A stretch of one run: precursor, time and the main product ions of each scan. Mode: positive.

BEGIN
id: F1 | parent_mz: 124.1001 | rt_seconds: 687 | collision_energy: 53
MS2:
77.091;999
59.068;377
61.065;76
107.033;48
81.053;42
113.074;32
END

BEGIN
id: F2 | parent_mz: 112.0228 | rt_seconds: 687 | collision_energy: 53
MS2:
94.012;999
112.023;678
67.082;132
END

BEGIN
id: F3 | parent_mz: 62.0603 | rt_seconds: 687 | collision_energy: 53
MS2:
62.060;999
56.034;53
53.539;47
55.691;43
END

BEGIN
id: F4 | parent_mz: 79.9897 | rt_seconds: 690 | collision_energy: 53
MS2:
78.374;999
53.022;758
63.745;681
END

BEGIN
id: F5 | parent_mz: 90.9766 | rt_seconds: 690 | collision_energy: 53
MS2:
65.274;999
53.260;835
END

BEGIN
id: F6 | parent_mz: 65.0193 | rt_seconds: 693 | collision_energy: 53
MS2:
60.149;999
END

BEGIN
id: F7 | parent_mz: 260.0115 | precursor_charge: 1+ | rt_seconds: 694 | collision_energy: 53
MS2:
214.006;999
END

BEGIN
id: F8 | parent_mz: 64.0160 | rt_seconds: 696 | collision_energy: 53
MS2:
58.031;999
58.480;986
54.206;984
END

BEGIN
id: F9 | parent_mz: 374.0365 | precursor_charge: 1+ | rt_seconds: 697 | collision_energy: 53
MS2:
374.037;999
62.982;75
159.996;36
195.996;36
214.006;25
205.986;25
117.988;24
213.023;22
120.003;21
173.030;20
253.018;17
231.034;14
191.041;12
227.039;12
187.045;12
249.028;11
189.025;10
174.014;9
132.003;9
340.049;9
78.959;8
284.059;7
199.046;6
217.017;6
175.046;6
225.025;6
245.049;6
133.035;6
END

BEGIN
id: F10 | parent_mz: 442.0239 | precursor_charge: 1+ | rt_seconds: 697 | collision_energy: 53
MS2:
374.037;999
442.024;131
62.982;97
396.018;54
195.996;47
205.986;43
159.996;42
117.988;40
253.018;38
70.065;38
173.030;31
213.023;30
END

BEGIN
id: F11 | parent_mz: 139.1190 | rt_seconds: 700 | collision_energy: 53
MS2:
92.110;999
74.087;88
92.001;58
61.065;42
114.968;32
END

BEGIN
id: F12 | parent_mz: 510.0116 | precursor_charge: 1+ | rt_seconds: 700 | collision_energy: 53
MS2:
374.037;999
464.006;367
510.013;135
62.982;99
442.023;81
205.986;62
340.048;61
214.006;60
253.018;60
117.987;58
92.001;49
159.996;48
213.023;47
374.085;45
195.996;42
173.029;33
END

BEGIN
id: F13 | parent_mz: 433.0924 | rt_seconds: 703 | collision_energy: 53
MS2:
365.106;999
104.992;787
267.045;749
90.977;624
387.087;574
392.034;525
207.024;414
433.093;399
228.956;309
62.982;270
226.952;270
147.003;245
124.938;225
327.067;195
177.013;189
92.981;124
364.931;114
107.008;84
210.971;78
406.695;69
119.008;68
366.758;64
184.850;61
63.950;51
END

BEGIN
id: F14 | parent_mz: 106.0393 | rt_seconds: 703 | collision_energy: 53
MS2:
64.016;999
65.019;820
65.022;112
89.042;91
END

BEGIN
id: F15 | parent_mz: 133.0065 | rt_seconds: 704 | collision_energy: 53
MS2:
87.100;999
86.097;216
90.977;206
91.999;119
92.005;92
70.074;85
61.011;70
91.980;65
75.902;60
END

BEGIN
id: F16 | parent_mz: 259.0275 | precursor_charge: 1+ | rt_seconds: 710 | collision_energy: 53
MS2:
191.040;999
173.030;68
END

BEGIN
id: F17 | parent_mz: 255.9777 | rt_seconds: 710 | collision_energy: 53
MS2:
120.003;999
END

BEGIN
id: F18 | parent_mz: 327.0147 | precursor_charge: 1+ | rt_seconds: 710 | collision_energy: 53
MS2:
191.040;999
173.030;69
END

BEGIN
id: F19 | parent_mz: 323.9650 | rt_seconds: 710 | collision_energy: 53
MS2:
120.003;999
255.978;360
187.991;42
END

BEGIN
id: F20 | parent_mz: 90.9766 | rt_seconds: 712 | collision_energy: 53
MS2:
73.084;999
73.016;667
54.105;658
END

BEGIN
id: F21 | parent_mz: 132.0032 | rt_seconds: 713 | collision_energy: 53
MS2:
86.096;999
90.055;145
90.977;91
69.070;90
END

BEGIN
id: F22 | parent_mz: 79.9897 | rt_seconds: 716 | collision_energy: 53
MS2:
74.766;999
68.395;878
52.761;864
57.595;830
52.211;802
END

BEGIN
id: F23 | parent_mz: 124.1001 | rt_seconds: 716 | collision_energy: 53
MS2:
77.091;999
59.068;334
81.053;46
61.065;38
83.061;37
94.073;36
END

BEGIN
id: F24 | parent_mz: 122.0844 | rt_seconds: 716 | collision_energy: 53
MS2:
75.076;999
122.085;164
105.070;91
81.045;30
END

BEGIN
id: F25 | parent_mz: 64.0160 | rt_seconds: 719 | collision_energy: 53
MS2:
64.018;999
62.263;599
57.945;595
54.777;559
END

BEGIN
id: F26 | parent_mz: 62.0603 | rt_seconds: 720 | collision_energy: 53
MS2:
62.060;999
51.622;58
END

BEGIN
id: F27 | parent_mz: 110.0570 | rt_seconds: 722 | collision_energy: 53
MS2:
63.048;999
92.046;161
110.061;67
69.045;34
END

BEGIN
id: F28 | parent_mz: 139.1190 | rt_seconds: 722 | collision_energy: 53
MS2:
92.110;999
74.087;102
77.027;74
92.047;53
92.004;34
76.939;32
END

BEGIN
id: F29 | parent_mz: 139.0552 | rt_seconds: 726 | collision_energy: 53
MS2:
92.110;999
77.027;401
92.046;236
74.087;105
121.040;35
80.045;32
END

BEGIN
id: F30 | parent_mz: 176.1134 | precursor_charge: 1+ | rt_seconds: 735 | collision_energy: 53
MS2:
129.105;999
111.081;405
101.069;101
98.078;71
57.052;46
85.074;44
100.094;43
END

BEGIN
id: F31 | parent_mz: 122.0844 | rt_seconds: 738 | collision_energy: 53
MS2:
75.076;999
122.084;199
105.070;42
END

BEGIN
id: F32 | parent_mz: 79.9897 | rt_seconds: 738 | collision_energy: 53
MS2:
51.411;999
54.955;955
72.624;937
68.078;911
END

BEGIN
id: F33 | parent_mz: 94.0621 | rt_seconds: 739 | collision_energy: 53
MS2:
52.019;999
79.568;510
52.774;480
54.679;448
55.214;431
56.448;429
END

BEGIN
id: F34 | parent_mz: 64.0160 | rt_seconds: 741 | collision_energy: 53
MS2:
64.018;999
52.887;318
END

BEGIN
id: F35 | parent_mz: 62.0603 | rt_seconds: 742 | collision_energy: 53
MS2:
62.060;999
54.393;35
END

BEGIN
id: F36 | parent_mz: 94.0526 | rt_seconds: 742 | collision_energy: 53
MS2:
52.019;999
92.003;653
71.991;513
67.042;449
END

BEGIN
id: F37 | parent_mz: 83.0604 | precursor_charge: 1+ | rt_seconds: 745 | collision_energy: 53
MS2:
55.828;999
END

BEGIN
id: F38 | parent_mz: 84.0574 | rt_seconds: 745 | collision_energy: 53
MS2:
84.056;999
70.028;339
END

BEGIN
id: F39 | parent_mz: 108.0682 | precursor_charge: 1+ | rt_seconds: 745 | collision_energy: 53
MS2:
92.003;999
63.017;560
END

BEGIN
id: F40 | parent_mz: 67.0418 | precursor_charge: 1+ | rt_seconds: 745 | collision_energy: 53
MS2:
62.509;999
57.221;968
END

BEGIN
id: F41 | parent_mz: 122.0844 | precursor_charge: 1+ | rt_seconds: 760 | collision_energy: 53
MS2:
75.076;999
122.085;197
105.070;81
END

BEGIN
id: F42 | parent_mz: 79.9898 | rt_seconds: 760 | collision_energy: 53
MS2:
73.925;999
66.484;920
66.488;804
END

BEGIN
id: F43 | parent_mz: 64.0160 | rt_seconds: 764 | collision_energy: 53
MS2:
64.018;999
54.532;259
END

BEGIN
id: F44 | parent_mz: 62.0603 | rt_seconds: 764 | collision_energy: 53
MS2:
62.060;999
55.791;67
END

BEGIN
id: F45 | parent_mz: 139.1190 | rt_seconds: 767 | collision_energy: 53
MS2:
92.110;999
74.087;129
121.039;55
92.005;42
END

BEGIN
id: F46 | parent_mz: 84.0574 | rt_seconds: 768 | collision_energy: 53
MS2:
84.056;999
56.050;743
END

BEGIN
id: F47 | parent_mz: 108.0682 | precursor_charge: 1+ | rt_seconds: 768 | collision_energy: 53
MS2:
92.005;999
92.000;662
70.950;659
52.997;519
END

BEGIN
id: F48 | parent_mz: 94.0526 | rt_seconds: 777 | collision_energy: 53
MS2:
52.019;999
53.026;483
78.012;437
76.950;436
END

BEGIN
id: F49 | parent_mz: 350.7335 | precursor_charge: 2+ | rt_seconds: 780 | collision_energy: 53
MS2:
86.096;999
488.308;513
72.081;477
84.081;287
185.165;268
213.160;234
350.735;214
84.044;171
359.266;153
60.081;125
55.055;96
143.118;76
130.086;71
56.050;63
587.378;45
67.054;39
189.160;38
489.308;34
END

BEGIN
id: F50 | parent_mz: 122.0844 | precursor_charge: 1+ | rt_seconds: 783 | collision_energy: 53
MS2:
75.076;999
122.085;179
105.070;101
END

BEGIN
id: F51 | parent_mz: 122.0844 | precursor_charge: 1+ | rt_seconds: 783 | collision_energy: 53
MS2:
77.091;999
59.068;299
83.061;79
61.065;42
87.036;33
END

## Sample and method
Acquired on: Thermo Q Exactive Orbitrap
Run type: pooled QC
Run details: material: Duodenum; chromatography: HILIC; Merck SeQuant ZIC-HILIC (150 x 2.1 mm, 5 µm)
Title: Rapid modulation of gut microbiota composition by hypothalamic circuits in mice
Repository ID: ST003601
